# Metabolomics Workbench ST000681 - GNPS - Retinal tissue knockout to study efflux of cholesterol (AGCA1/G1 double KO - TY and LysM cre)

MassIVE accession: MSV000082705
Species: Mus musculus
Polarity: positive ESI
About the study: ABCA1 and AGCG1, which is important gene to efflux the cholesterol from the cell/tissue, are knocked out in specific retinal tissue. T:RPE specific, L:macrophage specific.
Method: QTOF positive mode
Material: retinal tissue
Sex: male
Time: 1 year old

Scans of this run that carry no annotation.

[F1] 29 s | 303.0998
m/z 59.0633 Th / 3, 94.9282 Th / 5, 122.9272 Th / 4, 136.9404 Th / 18, 138.9386 Th / 46, 144.9252 Th / 3, 149.0235 Th / 21, 150.0274 Th / 16, 218.9384 Th / 3, 220.9414 Th / 14, 234.9264 Th / 4, 235.1698 Th / 7, 265.1897 Th / 4, 267.0995 Th / 24, 267.1308 Th / 3, 267.1521 Th / 5, 268.1982 Th / 4, 276.9137 Th / 4, 277.0839 Th / 100, 277.1284 Th / 5, 277.1416 Th / 3, 277.2733 Th / 3, 279.1161 Th / 3, 280.1707 Th / 8, 283.0641 Th / 4, 283.0974 Th / 26, 283.1333 Th / 30, 283.1576 Th / 5, 283.1741 Th / 8, 283.2233 Th / 4, 297.0195 Th / 6, 297.0735 Th / 10, 297.1133 Th / 54, 297.1463 Th / 29, 297.1679 Th / 12, 297.2000 Th / 9

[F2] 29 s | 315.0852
m/z 59.0636 Th / 21, 133.0674 Th / 3, 136.9410 Th / 3, 138.9392 Th / 8, 149.0249 Th / 2, 150.0263 Th / 3, 150.9765 Th / 5, 218.9482 Th / 3, 220.9344 Th / 7, 234.9161 Th / 3, 235.1714 Th / 3, 250.2025 Th / 3, 258.9397 Th / 4, 267.0820 Th / 2, 267.1026 Th / 4, 267.1362 Th / 4, 267.1523 Th / 4, 277.0862 Th / 41, 277.1268 Th / 3, 279.1996 Th / 3, 280.1543 Th / 2, 283.0882 Th / 11, 283.1351 Th / 21, 286.2001 Th / 3, 297.0085 Th / 3, 297.0821 Th / 8, 297.1107 Th / 24, 297.1429 Th / 19, 297.1736 Th / 2, 297.1948 Th / 4, 298.1634 Th / 3, 302.9424 Th / 6, 303.0377 Th / 3, 303.1173 Th / 100, 303.1962 Th / 3, 315.0847 Th / 85

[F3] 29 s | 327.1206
m/z 59.0639 Th / 2, 117.0938 Th / 2, 136.9506 Th / 2, 149.0218 Th / 2, 176.8726 Th / 2, 209.1258 Th / 2, 220.9447 Th / 4, 229.1450 Th / 5, 235.0989 Th / 3, 235.1357 Th / 3, 235.1783 Th / 4, 245.1115 Th / 2, 251.0079 Th / 2, 253.0885 Th / 3, 255.1192 Th / 3, 258.9394 Th / 3, 267.0893 Th / 2, 267.1009 Th / 2, 267.1337 Th / 2, 277.0833 Th / 26, 277.1493 Th / 2, 283.1044 Th / 2, 283.1309 Th / 13, 283.1505 Th / 2, 297.0830 Th / 5, 297.1155 Th / 19, 297.1568 Th / 10, 297.1918 Th / 2, 303.1162 Th / 84, 314.9862 Th / 2, 315.0839 Th / 37, 315.1037 Th / 27, 315.1543 Th / 15, 315.1844 Th / 15, 315.2100 Th / 2, 327.1254 Th / 100

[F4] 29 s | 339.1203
m/z 59.0644 Th / 5, 136.9412 Th / 3, 160.8990 Th / 2, 211.1205 Th / 2, 245.1503 Th / 3, 251.0471 Th / 2, 252.8673 Th / 2, 257.1185 Th / 2, 257.1485 Th / 2, 267.0972 Th / 2, 267.1196 Th / 3, 277.0841 Th / 14, 277.1109 Th / 2, 278.9605 Th / 9, 279.0381 Th / 3, 283.1296 Th / 8, 283.1548 Th / 2, 297.0787 Th / 3, 297.0981 Th / 2, 297.1220 Th / 5, 297.1432 Th / 5, 297.1920 Th / 3, 302.9468 Th / 3, 303.0970 Th / 12, 303.1201 Th / 23, 303.1369 Th / 8, 303.1831 Th / 5, 315.0841 Th / 29, 315.1166 Th / 15, 315.1451 Th / 6, 315.1729 Th / 7, 315.2021 Th / 4, 327.0800 Th / 10, 327.1291 Th / 100, 327.2065 Th / 6, 339.1206 Th / 43

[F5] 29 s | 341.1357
m/z 59.0643 Th / 7, 160.9009 Th / 4, 176.8736 Th / 13, 209.0552 Th / 5, 239.0750 Th / 4, 241.0870 Th / 6, 257.1112 Th / 4, 267.0959 Th / 8, 277.0841 Th / 24, 277.1622 Th / 7, 278.9533 Th / 5, 279.0424 Th / 6, 283.0938 Th / 4, 283.1286 Th / 5, 297.1096 Th / 11, 297.1437 Th / 15, 297.2029 Th / 12, 303.1139 Th / 49, 303.1460 Th / 7, 315.0884 Th / 60, 315.1497 Th / 11, 315.1723 Th / 13, 315.1924 Th / 5, 327.0634 Th / 4, 327.0807 Th / 12, 327.1230 Th / 94, 327.1608 Th / 19, 327.1973 Th / 6, 327.2473 Th / 4, 339.0714 Th / 9, 339.1325 Th / 100, 339.1669 Th / 35, 339.2004 Th / 11, 339.2191 Th / 5, 339.2649 Th / 5, 341.1371 Th / 89

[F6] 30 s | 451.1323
m/z 339.1398 Th / 2, 341.1338 Th / 3, 387.1781 Th / 22, 434.2102 Th / 3, 445.2327 Th / 100, 451.1336 Th / 39

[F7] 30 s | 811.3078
m/z 425.1353 Th / 100, 453.1668 Th / 30, 811.3046 Th / 12

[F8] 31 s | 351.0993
m/z 122.0338 Th / 3, 133.0675 Th / 8, 135.0812 Th / 45, 136.9459 Th / 2, 137.0530 Th / 2, 138.9398 Th / 4, 143.0862 Th / 2, 147.0653 Th / 13, 147.1120 Th / 3, 149.0256 Th / 27, 150.0279 Th / 45, 151.0294 Th / 46, 151.0772 Th / 4, 161.0918 Th / 2, 163.0761 Th / 79, 187.0078 Th / 3, 193.1199 Th / 3, 205.0787 Th / 4, 207.0892 Th / 9, 225.1541 Th / 3, 239.1070 Th / 3, 239.1293 Th / 13, 239.1515 Th / 9, 239.1765 Th / 7, 263.1623 Th / 2, 263.1981 Th / 7, 268.9919 Th / 6, 269.1137 Th / 5, 280.9549 Th / 6, 281.0623 Th / 2, 281.0887 Th / 9, 281.1104 Th / 29, 281.1386 Th / 100, 281.2190 Th / 3, 281.2480 Th / 4, 351.1032 Th / 64

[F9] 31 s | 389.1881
m/z 59.0639 Th / 9, 88.1162 Th / 4, 105.0717 Th / 9, 106.0766 Th / 16, 122.0666 Th / 4, 135.0837 Th / 14, 136.9423 Th / 8, 149.0252 Th / 7, 150.0292 Th / 24, 151.0303 Th / 15, 163.0750 Th / 49, 167.0777 Th / 3, 206.0921 Th / 7, 207.0908 Th / 6, 239.0981 Th / 4, 239.1311 Th / 12, 269.1033 Th / 3, 269.1200 Th / 7, 281.0767 Th / 5, 281.1102 Th / 31, 281.1381 Th / 77, 281.1687 Th / 48, 281.2154 Th / 4, 291.0849 Th / 7, 291.1159 Th / 6, 291.1412 Th / 3, 329.1265 Th / 5, 351.0744 Th / 4, 351.0982 Th / 76, 351.1203 Th / 21, 351.1451 Th / 36, 351.1678 Th / 13, 351.1898 Th / 64, 351.2287 Th / 8, 351.2563 Th / 6, 389.1915 Th / 100

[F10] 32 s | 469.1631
m/z 133.0664 Th / 2, 279.1192 Th / 3, 297.1342 Th / 5, 387.1782 Th / 16, 388.1822 Th / 2, 429.1931 Th / 3, 431.2224 Th / 100, 447.1943 Th / 3, 447.2422 Th / 26, 447.2859 Th / 14, 452.1682 Th / 9, 469.1583 Th / 100

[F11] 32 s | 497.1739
m/z 136.9408 Th / 3, 218.9428 Th / 3, 297.1297 Th / 3, 332.1348 Th / 3, 371.1358 Th / 2, 387.1797 Th / 10, 396.0953 Th / 2, 431.2232 Th / 52, 437.1957 Th / 10, 447.2372 Th / 17, 447.2988 Th / 3, 452.1656 Th / 12, 469.1615 Th / 100, 469.2707 Th / 3, 497.1754 Th / 64

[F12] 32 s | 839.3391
m/z 425.1358 Th / 40, 453.1666 Th / 100, 839.3383 Th / 23

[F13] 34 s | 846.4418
m/z 119.0866 Th / 13, 135.0814 Th / 5, 281.1390 Th / 14, 295.1181 Th / 4, 397.2012 Th / 4, 413.8953 Th / 2, 415.2111 Th / 100, 432.2375 Th / 56, 437.1945 Th / 2, 846.4402 Th / 40

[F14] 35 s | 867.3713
m/z 437.1935 Th / 2, 451.7299 Th / 7, 453.1662 Th / 100, 454.0579 Th / 22, 454.2512 Th / 7, 454.3946 Th / 29, 454.7217 Th / 26, 454.8817 Th / 21, 455.0628 Th / 11, 867.3692 Th / 30

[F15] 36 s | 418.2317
m/z 115.0558 Th / 3, 117.0717 Th / 7, 119.0870 Th / 100, 120.0904 Th / 10, 121.0938 Th / 3, 133.0657 Th / 5, 135.0797 Th / 12, 281.1433 Th / 2, 415.2121 Th / 66

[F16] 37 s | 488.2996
m/z 74.0992 Th / 12, 415.2111 Th / 5, 460.2636 Th / 2, 473.2652 Th / 100, 479.1664 Th / 12, 488.3001 Th / 18

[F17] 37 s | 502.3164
m/z 88.1143 Th / 56, 415.2141 Th / 2, 473.2656 Th / 30, 479.1654 Th / 4, 488.3012 Th / 10, 502.3161 Th / 100

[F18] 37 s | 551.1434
m/z 415.2162 Th / 2, 453.1663 Th / 88, 473.2652 Th / 16, 488.3040 Th / 5, 502.3152 Th / 100, 516.3300 Th / 44, 551.1374 Th / 6

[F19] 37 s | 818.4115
m/z 119.0865 Th / 15, 135.0803 Th / 4, 281.1386 Th / 8, 387.1820 Th / 27, 404.2082 Th / 17, 415.2113 Th / 100, 432.2369 Th / 66, 453.1669 Th / 78, 473.2621 Th / 7, 502.3166 Th / 56, 516.3287 Th / 25, 551.1203 Th / 3, 551.1473 Th / 4, 551.3225 Th / 12, 818.4115 Th / 27

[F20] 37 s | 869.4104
m/z 415.2136 Th / 5, 432.2412 Th / 2, 453.1667 Th / 69, 454.1708 Th / 83, 455.1681 Th / 100

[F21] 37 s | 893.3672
m/z 453.1680 Th / 52, 454.1722 Th / 63, 455.1696 Th / 100, 479.1628 Th / 7, 869.3662 Th / 10, 893.3761 Th / 4

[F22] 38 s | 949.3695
m/z 453.1674 Th / 100, 454.1709 Th / 56, 455.1690 Th / 89, 478.1641 Th / 2, 479.1659 Th / 28, 535.1653 Th / 16, 867.3790 Th / 4, 869.3687 Th / 13, 889.3369 Th / 3, 893.3706 Th / 10, 949.3573 Th / 11

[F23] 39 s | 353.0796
m/z 149.0608 Th / 100, 315.1240 Th / 12, 332.1496 Th / 3, 353.0788 Th / 15

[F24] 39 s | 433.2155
m/z 69.0368 Th / 5, 83.0519 Th / 2, 85.0309 Th / 2, 91.0567 Th / 3, 107.0876 Th / 8, 108.0911 Th / 5, 111.0460 Th / 3, 117.0716 Th / 3, 119.0872 Th / 93, 120.0904 Th / 72, 129.0565 Th / 9, 130.0597 Th / 3, 133.0665 Th / 5, 134.0699 Th / 3, 135.0820 Th / 55, 136.0856 Th / 37, 147.0668 Th / 9, 148.0701 Th / 3, 281.1404 Th / 20, 282.1437 Th / 30, 295.1188 Th / 4, 296.1232 Th / 6, 398.2061 Th / 9, 414.8966 Th / 4, 415.2123 Th / 9, 416.2163 Th / 100, 417.3929 Th / 2, 417.8607 Th / 2

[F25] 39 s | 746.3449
m/z 119.0872 Th / 4, 415.2120 Th / 29, 432.2376 Th / 16, 453.1681 Th / 100

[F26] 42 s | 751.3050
m/z 337.1055 Th / 14, 437.1937 Th / 100, 453.1656 Th / 11, 471.1689 Th / 5, 513.1776 Th / 33, 751.3101 Th / 13

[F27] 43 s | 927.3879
m/z 337.1050 Th / 9, 437.1947 Th / 82, 453.1657 Th / 20, 454.1740 Th / 2, 455.1705 Th / 4, 471.1715 Th / 5, 513.1234 Th / 8, 513.1801 Th / 100, 751.3121 Th / 12, 867.3607 Th / 24, 927.3778 Th / 56

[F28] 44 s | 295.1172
m/z 119.0886 Th / 3, 127.0432 Th / 2, 129.0588 Th / 2, 133.0660 Th / 100, 135.0814 Th / 66, 147.0643 Th / 10, 149.0247 Th / 13, 150.0282 Th / 19, 151.0309 Th / 23, 151.0772 Th / 6, 159.1189 Th / 4, 161.0923 Th / 3, 187.1450 Th / 2, 205.0924 Th / 2, 207.0867 Th / 2, 212.1436 Th / 3, 235.1994 Th / 2, 263.1353 Th / 5, 271.1559 Th / 5, 271.1880 Th / 2, 271.2261 Th / 10, 271.2528 Th / 3, 277.1853 Th / 3, 277.2075 Th / 3, 277.2265 Th / 2, 281.1421 Th / 60, 281.2145 Th / 6, 281.2569 Th / 14, 295.1129 Th / 5

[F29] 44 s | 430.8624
m/z 119.0882 Th / 10, 120.0882 Th / 10, 133.0658 Th / 100, 134.0692 Th / 6, 135.0832 Th / 26, 137.0601 Th / 3, 147.0690 Th / 10, 149.0259 Th / 18, 150.0267 Th / 11, 151.0302 Th / 17, 151.0755 Th / 8, 207.0862 Th / 8, 211.1211 Th / 3, 217.2030 Th / 14, 221.1258 Th / 9, 222.1263 Th / 3, 235.2013 Th / 9, 249.2251 Th / 4, 263.1442 Th / 4, 264.1400 Th / 8, 271.1509 Th / 7, 271.2358 Th / 7, 277.2189 Th / 11, 279.1251 Th / 9, 280.1272 Th / 8, 281.1387 Th / 66, 281.2603 Th / 14, 294.9255 Th / 3, 295.1137 Th / 5, 295.1721 Th / 6, 295.1946 Th / 5, 295.2064 Th / 4, 295.2383 Th / 10, 297.1367 Th / 11, 413.1915 Th / 3, 414.1956 Th / 6

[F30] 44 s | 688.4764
m/z 183.0488 Th / 3, 212.2454 Th / 3, 229.0029 Th / 5, 274.1993 Th / 2, 274.2747 Th / 100, 281.1391 Th / 5, 283.1444 Th / 3, 284.1520 Th / 4, 400.2111 Th / 2, 415.2147 Th / 26, 417.2183 Th / 2, 418.2197 Th / 66, 435.1695 Th / 15, 435.2346 Th / 3, 435.2550 Th / 5, 450.1544 Th / 4, 454.1810 Th / 2, 459.2882 Th / 3, 467.1871 Th / 79, 467.2703 Th / 3, 688.4734 Th / 11

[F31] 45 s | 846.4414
m/z 119.0868 Th / 11, 135.0819 Th / 4, 274.2752 Th / 2, 281.1394 Th / 11, 295.1186 Th / 3, 397.2011 Th / 3, 415.2114 Th / 100, 432.2377 Th / 50, 846.4410 Th / 33

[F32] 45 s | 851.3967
m/z 415.2144 Th / 13, 432.2410 Th / 2, 435.8083 Th / 3, 437.1942 Th / 100, 851.3969 Th / 61

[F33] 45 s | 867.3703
m/z 437.1954 Th / 4, 451.7307 Th / 3, 453.1677 Th / 100, 454.2504 Th / 2, 454.3948 Th / 3, 454.8831 Th / 3, 867.3707 Th / 39

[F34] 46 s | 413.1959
m/z 119.0873 Th / 3, 133.0657 Th / 27, 242.2507 Th / 30, 263.1277 Th / 3, 272.2629 Th / 2, 279.1259 Th / 6, 290.2699 Th / 100, 413.1982 Th / 8

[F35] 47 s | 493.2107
m/z 119.0881 Th / 2, 135.0808 Th / 2, 281.1400 Th / 3, 331.1336 Th / 6, 377.0947 Th / 3, 387.1931 Th / 4, 395.0999 Th / 6, 415.2120 Th / 16, 437.1924 Th / 100, 443.2084 Th / 15, 445.2469 Th / 17, 445.2997 Th / 3, 451.1638 Th / 16, 460.2675 Th / 27, 493.2133 Th / 18

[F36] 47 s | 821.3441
m/z 331.1310 Th / 5, 387.1945 Th / 2, 395.1041 Th / 4, 407.1412 Th / 13, 407.1801 Th / 11, 415.2117 Th / 5, 435.1622 Th / 4, 437.1932 Th / 45, 443.2039 Th / 3, 445.2475 Th / 5, 451.1653 Th / 11, 453.1668 Th / 100, 460.2701 Th / 7, 493.2136 Th / 10, 493.2765 Th / 3, 821.3536 Th / 18

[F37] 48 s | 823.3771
m/z 407.1414 Th / 2, 409.1752 Th / 18, 437.1940 Th / 100, 453.1679 Th / 20, 455.1667 Th / 4, 821.3608 Th / 4, 823.3779 Th / 49

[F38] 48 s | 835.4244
m/z 409.1723 Th / 18, 421.2196 Th / 49, 437.1941 Th / 100, 439.2276 Th / 3, 453.1660 Th / 6, 455.1690 Th / 3, 823.3770 Th / 52, 835.4153 Th / 29

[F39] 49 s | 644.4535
m/z 230.2485 Th / 85, 453.1674 Th / 100, 487.2804 Th / 11, 644.4520 Th / 20

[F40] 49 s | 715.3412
m/z 230.2489 Th / 100, 301.1398 Th / 4, 437.1923 Th / 95, 453.1675 Th / 81, 487.2815 Th / 10, 644.4510 Th / 29, 715.3431 Th / 10
